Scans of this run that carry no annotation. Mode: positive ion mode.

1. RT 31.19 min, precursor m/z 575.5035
319.1828 | 100; 313.2164 | 68;
263.1329 | 58; 245.2120 | 28;
501.4377 | 25; 265.1538 | 22;
237.1348 | 21; 149.0157 | 20;
239.0707 | 20; 163.1226 | 20

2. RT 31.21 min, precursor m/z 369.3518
243.1130 | 100; 160.9977 | 73;
233.1298 | 66; 135.0019 | 62;
287.1786 | 57; 147.0044 | 57;
259.1522 | 51; 189.0712 | 50;
203.0734 | 49; 257.1447 | 49

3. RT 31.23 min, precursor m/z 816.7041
184.0351 | 100; 748.7190 | 90;
798.6063 | 73; 799.4688 | 39;
575.4639 | 24; 185.0901 | 20;
672.9957 | 13; 770.9707 | 12;
573.4571 | 10; 601.7322 | 7

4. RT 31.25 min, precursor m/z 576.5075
319.1628 | 100; 263.1870 | 78;
320.2739 | 65; 313.3152 | 63;
314.3331 | 46; 264.2447 | 32;
502.5393 | 31; 516.9158 | 30;
245.1880 | 30; 239.1337 | 28

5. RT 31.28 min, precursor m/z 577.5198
265.1860 | 100; 239.0781 | 36;
313.2116 | 34; 247.2482 | 29;
321.1966 | 19; 149.1009 | 15;
503.4672 | 14; 135.0133 | 12;
163.1385 | 10; 151.0645 | 10

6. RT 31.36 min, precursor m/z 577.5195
265.1690 | 100; 313.2179 | 30;
239.0605 | 26; 247.2580 | 25;
321.2340 | 18; 135.0695 | 13;
503.4801 | 13; 149.0365 | 12;
320.2262 | 11; 151.1433 | 8

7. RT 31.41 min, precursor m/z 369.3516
243.1235 | 100; 161.0471 | 66;
233.1091 | 66; 134.9936 | 59;
259.1662 | 51; 146.9866 | 51;
257.1520 | 51; 287.1576 | 50;
203.0934 | 48; 189.0315 | 47

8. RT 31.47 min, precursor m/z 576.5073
319.2214 | 100; 263.1134 | 65;
313.2493 | 65; 320.2159 | 55;
314.2630 | 48; 516.8450 | 46;
264.1706 | 40; 502.3787 | 33;
245.1551 | 25; 135.0525 | 25

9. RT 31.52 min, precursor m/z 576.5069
319.2045 | 100; 313.2550 | 66;
263.1177 | 65; 320.2136 | 60;
314.3101 | 47; 516.9313 | 35;
245.2423 | 31; 264.2756 | 29;
502.5837 | 28; 239.0793 | 28

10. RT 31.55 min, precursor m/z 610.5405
354.9578 | 100; 313.1497 | 65;
575.4170 | 54; 337.2589 | 29;
592.9265 | 19; 339.2002 | 13;
593.6047 | 13; 311.1339 | 9;
370.9691 | 8; 266.9127 | 6

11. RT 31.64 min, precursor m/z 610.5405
354.9898 | 100; 313.2656 | 84;
575.5266 | 74; 337.2353 | 40;
593.4708 | 27; 339.3092 | 11;
280.9840 | 9; 311.1629 | 9;
592.5667 | 8; 267.0634 | 8

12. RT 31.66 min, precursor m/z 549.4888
237.2256 | 100; 313.3225 | 80;
135.1020 | 37; 239.1747 | 36;
531.3021 | 36; 386.8701 | 36;
265.0757 | 34; 219.1031 | 31;
149.1104 | 29; 137.1619 | 27

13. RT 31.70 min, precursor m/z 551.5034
239.1536 | 100; 221.2474 | 15;
136.9916 | 14; 165.0613 | 9;
504.7105 | 9; 533.4299 | 8;
151.0480 | 7; 295.3138 | 6;
314.2566 | 6; 483.0122 | 5

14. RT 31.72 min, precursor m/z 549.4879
237.1596 | 100; 313.2224 | 89;
239.1131 | 43; 219.1760 | 40;
265.2497 | 39; 149.1611 | 22;
475.4979 | 21; 386.8654 | 21;
135.0640 | 19; 211.2160 | 18

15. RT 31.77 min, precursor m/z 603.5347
265.1380 | 100; 339.3204 | 36;
247.0866 | 26; 529.4131 | 23;
321.3133 | 15; 149.1220 | 10;
319.3459 | 10; 163.1311 | 10;
585.3755 | 8; 341.3894 | 7

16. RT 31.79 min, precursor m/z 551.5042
239.0530 | 100; 221.1574 | 17;
137.0818 | 13; 482.8192 | 11;
151.0734 | 9; 313.1774 | 6;
532.8320 | 5; 533.3522 | 4;
504.9939 | 4; 386.9633 | 4

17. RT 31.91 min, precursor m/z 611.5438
355.9633 | 100; 576.4310 | 85;
354.9673 | 57; 314.2389 | 50;
313.2456 | 28; 338.2756 | 28;
337.3024 | 25; 593.9323 | 20;
593.0096 | 16; 594.4750 | 14

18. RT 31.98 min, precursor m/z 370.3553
243.1232 | 100; 244.1180 | 92;
134.9780 | 75; 147.0260 | 72;
203.0815 | 72; 161.0137 | 70;
288.2909 | 53; 189.0366 | 51;
234.1345 | 50; 257.1369 | 48

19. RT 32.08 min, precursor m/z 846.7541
573.5029 | 100; 575.5212 | 69;
829.5634 | 63; 549.5161 | 50;
547.5075 | 26; 601.4757 | 16;
577.5856 | 10; 811.7372 | 10;
811.0481 | 6; 731.4045 | 3

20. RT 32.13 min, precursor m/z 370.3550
243.1549 | 100; 161.0703 | 83;
135.0873 | 75; 146.9708 | 75;
203.1360 | 68; 244.2033 | 64;
215.1528 | 59; 189.1547 | 57;
257.1057 | 56; 233.1307 | 55

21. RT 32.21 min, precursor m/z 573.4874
311.1882 | 100; 237.1878 | 95;
319.2397 | 95; 313.3232 | 90;
263.2968 | 85; 337.1928 | 49;
135.1155 | 41; 517.4698 | 37;
149.1603 | 36; 162.9327 | 34

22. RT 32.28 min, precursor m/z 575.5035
319.2195 | 100; 313.2065 | 85;
263.1558 | 66; 245.1728 | 30;
265.2166 | 22; 501.4621 | 21;
163.0296 | 20; 239.1322 | 19;
339.3594 | 19; 149.0334 | 19

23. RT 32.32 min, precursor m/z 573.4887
319.2898 | 100; 313.2797 | 62;
263.2944 | 58; 499.5644 | 58;
311.1780 | 54; 237.2375 | 49;
337.2776 | 45; 517.4578 | 31;
339.2851 | 27; 245.2643 | 26

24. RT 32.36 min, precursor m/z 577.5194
265.1622 | 100; 313.1964 | 32;
239.0672 | 30; 247.1540 | 27;
135.0218 | 15; 321.1972 | 15;
320.3228 | 11; 503.4110 | 11;
149.0058 | 11; 165.0461 | 9

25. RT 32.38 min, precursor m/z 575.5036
319.2586 | 100; 313.2430 | 76;
263.1469 | 56; 245.1337 | 32;
265.2923 | 29; 501.4155 | 28;
163.1233 | 25; 339.2116 | 22;
237.2155 | 21; 239.0148 | 19

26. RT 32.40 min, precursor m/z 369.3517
243.1613 | 100; 161.0329 | 79;
135.0281 | 71; 233.1215 | 68;
259.2181 | 63; 287.1841 | 57;
147.0101 | 57; 203.0979 | 53;
257.1490 | 51; 188.9985 | 49

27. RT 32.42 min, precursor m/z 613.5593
596.0820 | 100; 578.4090 | 76;
313.2094 | 70; 340.3935 | 61;
314.3744 | 53; 339.2291 | 52;
358.1115 | 48; 341.2964 | 33;
356.9546 | 32; 594.9746 | 27

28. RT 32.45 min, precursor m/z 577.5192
265.1828 | 100; 313.1972 | 39;
239.0537 | 32; 247.1438 | 30;
148.9989 | 17; 321.2147 | 16;
135.0684 | 13; 503.4878 | 12;
163.0277 | 12; 320.2704 | 10

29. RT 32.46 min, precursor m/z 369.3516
243.0872 | 100; 161.0469 | 73;
233.1585 | 66; 135.0045 | 65;
287.1971 | 62; 259.1165 | 57;
147.0150 | 57; 203.1116 | 57;
257.1029 | 54; 189.0836 | 54

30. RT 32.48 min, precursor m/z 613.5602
578.5167 | 100; 596.1254 | 92;
340.3068 | 55; 314.3056 | 48;
357.1035 | 48; 313.3537 | 41;
356.1099 | 40; 358.1706 | 34;
342.3138 | 30; 339.2748 | 24

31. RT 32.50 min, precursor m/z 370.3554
243.1427 | 100; 134.9915 | 85;
161.0533 | 84; 244.1164 | 78;
215.1125 | 62; 147.0208 | 58;
189.0652 | 58; 257.1178 | 56;
258.1098 | 55; 234.2339 | 53

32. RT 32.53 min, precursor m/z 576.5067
319.2347 | 100; 320.1857 | 79;
313.3504 | 69; 263.1292 | 57;
314.2761 | 45; 264.2946 | 34;
237.2228 | 29; 502.5189 | 25;
147.1466 | 25; 239.1376 | 23

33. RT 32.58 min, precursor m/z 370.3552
243.1175 | 100; 161.0231 | 88;
244.1208 | 88; 135.0400 | 79;
146.9957 | 71; 287.2231 | 64;
234.1868 | 64; 203.1674 | 61;
259.1784 | 60; 233.0910 | 60

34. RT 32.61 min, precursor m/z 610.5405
354.9337 | 100; 313.1606 | 94;
575.4135 | 83; 337.3157 | 47;
593.5139 | 28; 592.7440 | 23;
311.3095 | 15; 339.3062 | 13;
267.0094 | 10; 281.1047 | 10

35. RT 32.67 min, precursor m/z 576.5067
319.2083 | 100; 313.1615 | 58;
263.1892 | 54; 320.2485 | 49;
314.2327 | 45; 264.1327 | 31;
149.0949 | 25; 237.2166 | 20;
163.1061 | 20; 245.1314 | 19

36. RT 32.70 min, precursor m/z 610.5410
354.9594 | 100; 313.1970 | 91;
575.4343 | 79; 337.1647 | 43;
593.3051 | 20; 592.6375 | 13;
339.2909 | 9; 311.2768 | 8;
281.1268 | 7; 267.0191 | 7

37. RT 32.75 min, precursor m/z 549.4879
237.1208 | 100; 313.2093 | 92;
265.1823 | 58; 219.1453 | 53;
135.0524 | 32; 239.1911 | 31;
137.1136 | 21; 531.4422 | 21;
293.3282 | 20; 475.4062 | 18

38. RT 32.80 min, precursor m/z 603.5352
265.1566 | 100; 339.2207 | 33;
321.1954 | 20; 529.4706 | 20;
585.5332 | 11; 341.3285 | 9;
165.1806 | 8; 149.1153 | 8;
150.9301 | 7; 293.2574 | 7

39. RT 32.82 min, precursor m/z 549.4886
237.2148 | 100; 313.3003 | 78;
239.0581 | 36; 531.3720 | 32;
265.1727 | 30; 219.2094 | 26;
135.0695 | 20; 293.2280 | 17;
149.1484 | 17; 475.3831 | 12

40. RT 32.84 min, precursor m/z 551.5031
239.1237 | 100; 137.1162 | 20;
221.0803 | 18; 295.2361 | 8;
533.5130 | 7; 491.0728 | 7;
165.1367 | 7; 238.2648 | 6;
151.1665 | 6; 297.3328 | 5

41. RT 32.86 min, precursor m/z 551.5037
239.0684 | 100; 137.0538 | 15;
221.1618 | 12; 151.1864 | 11;
505.7870 | 9; 533.5233 | 8;
165.1654 | 8; 297.1607 | 7;
313.1901 | 6; 482.8478 | 5

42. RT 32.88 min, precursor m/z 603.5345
265.1455 | 100; 339.2299 | 43;
247.2141 | 37; 321.3477 | 16;
529.4875 | 16; 585.3994 | 15;
163.1475 | 10; 149.1387 | 9;
319.1922 | 9; 341.3677 | 6

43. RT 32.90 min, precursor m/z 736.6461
439.3113 | 100; 463.3046 | 98;
575.4426 | 87; 437.2889 | 47;
465.3664 | 44; 719.3793 | 20;
603.5159 | 16; 701.4940 | 7;
263.1350 | 5; 577.4667 | 5

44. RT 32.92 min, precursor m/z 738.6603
465.3196 | 100; 439.3189 | 81;
577.4160 | 57; 721.3364 | 17;
467.4418 | 16; 549.5095 | 4;
440.3566 | 4

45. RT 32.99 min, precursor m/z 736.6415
439.2687 | 100; 463.3315 | 98;
575.4075 | 91; 437.3370 | 40;
465.3051 | 30; 719.5626 | 20;
603.5728 | 7; 491.4526 | 7;
263.1931 | 5; 313.3242 | 4

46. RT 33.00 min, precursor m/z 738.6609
465.3134 | 100; 439.3031 | 79;
577.4431 | 55; 467.3920 | 15;
721.5084 | 12; 464.4166 | 6;
549.5051 | 5; 440.3443 | 4;
493.3316 | 4; 441.3643 | 3

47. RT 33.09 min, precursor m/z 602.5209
319.3008 | 100; 263.2252 | 96;
339.1382 | 86; 340.2550 | 85;
320.3765 | 81; 265.2175 | 70;
264.2267 | 43; 149.1228 | 40;
266.2521 | 39; 337.2521 | 37

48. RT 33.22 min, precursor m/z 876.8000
577.3953 | 100; 603.4359 | 58;
859.5075 | 26; 602.5045 | 13;
579.5818 | 8; 575.4354 | 7;
576.4341 | 6; 578.4794 | 5;
841.6986 | 5; 601.5515 | 4

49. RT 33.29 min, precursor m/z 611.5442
355.9842 | 100; 576.4185 | 75;
354.9797 | 71; 314.1982 | 49;
313.3215 | 43; 338.3400 | 25;
593.7939 | 24; 337.2858 | 18;
594.5253 | 16; 339.3075 | 9

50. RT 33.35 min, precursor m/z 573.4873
319.2896 | 100; 311.3059 | 75;
313.2615 | 72; 263.2602 | 68;
237.1592 | 60; 337.1982 | 55;
499.4910 | 53; 245.2682 | 34;
219.2428 | 29; 555.3833 | 29

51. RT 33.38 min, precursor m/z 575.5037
319.2167 | 100; 313.2314 | 87;
263.1237 | 67; 245.2753 | 29;
501.5104 | 22; 265.1728 | 21;
149.1180 | 21; 239.0498 | 19;
339.3111 | 18; 163.0133 | 17

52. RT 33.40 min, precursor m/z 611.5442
355.9850 | 100; 576.4119 | 78;
355.0186 | 66; 313.2079 | 65;
314.1891 | 42; 338.3248 | 31;
594.3495 | 28; 337.2070 | 25;
593.5981 | 17; 267.0876 | 8

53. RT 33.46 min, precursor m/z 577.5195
265.1537 | 100; 247.1553 | 34;
313.1876 | 34; 239.0604 | 28;
321.3418 | 15; 135.0047 | 14;
503.4614 | 14; 149.0761 | 12;
320.2397 | 10; 137.1039 | 9

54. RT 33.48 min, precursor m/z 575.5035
319.2410 | 100; 313.1976 | 94;
263.1461 | 64; 245.1684 | 33;
501.4388 | 25; 265.1495 | 23;
149.0233 | 23; 237.2159 | 22;
163.0436 | 22; 239.0957 | 20

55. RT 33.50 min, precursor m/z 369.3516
243.1388 | 100; 161.0368 | 72;
134.9973 | 71; 233.1049 | 67;
259.1650 | 62; 287.1708 | 61;
147.0022 | 55; 203.0895 | 53;
257.1618 | 53; 189.0672 | 50

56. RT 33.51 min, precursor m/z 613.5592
596.1396 | 100; 578.6062 | 99;
357.0338 | 82; 313.2586 | 73;
314.3250 | 65; 339.2185 | 59;
340.1753 | 57; 341.3661 | 42;
342.2775 | 41; 358.0980 | 39

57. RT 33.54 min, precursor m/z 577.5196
265.1997 | 100; 239.0297 | 32;
313.2550 | 31; 247.2721 | 31;
321.1946 | 18; 135.0725 | 12;
503.4084 | 12; 149.0658 | 12;
320.2021 | 10; 163.0451 | 8

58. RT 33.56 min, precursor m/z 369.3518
243.1031 | 100; 161.0283 | 73;
233.0831 | 71; 135.0002 | 64;
259.1408 | 63; 147.0313 | 60;
287.1897 | 58; 203.0854 | 57;
257.1259 | 57; 189.0777 | 53

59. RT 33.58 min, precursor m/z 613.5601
578.4468 | 100; 596.4197 | 84;
314.1322 | 68; 313.3165 | 65;
595.5753 | 63; 340.2805 | 62;
339.3408 | 61; 358.0103 | 33;
356.0490 | 32; 357.0750 | 29

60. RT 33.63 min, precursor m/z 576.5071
319.1892 | 100; 313.2149 | 73;
320.2454 | 67; 314.2284 | 59;
263.2502 | 55; 245.2248 | 46;
502.4351 | 36; 264.1863 | 35;
265.1485 | 28; 237.1057 | 28

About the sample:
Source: Mus musculus
MS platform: LTQ-FT Thermo Scientific
Study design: Lipid droplets were isolated from hepatocytes of mice that were fed normal chow, fasted, or fed a high-fat diet. Lipidomic profiles of triacylglycerols and phospholipids were compared to see how nutritional stress changes the lipid droplet lipidome.
Treatment: fasted, normal chow diet
Method: phospholipid positive mode LC-MS, FT-ICR
Material: hepatocyte lipid droplets
Genotype: wild type
Title: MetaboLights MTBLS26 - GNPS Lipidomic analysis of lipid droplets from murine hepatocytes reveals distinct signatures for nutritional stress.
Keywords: murine
MassIVE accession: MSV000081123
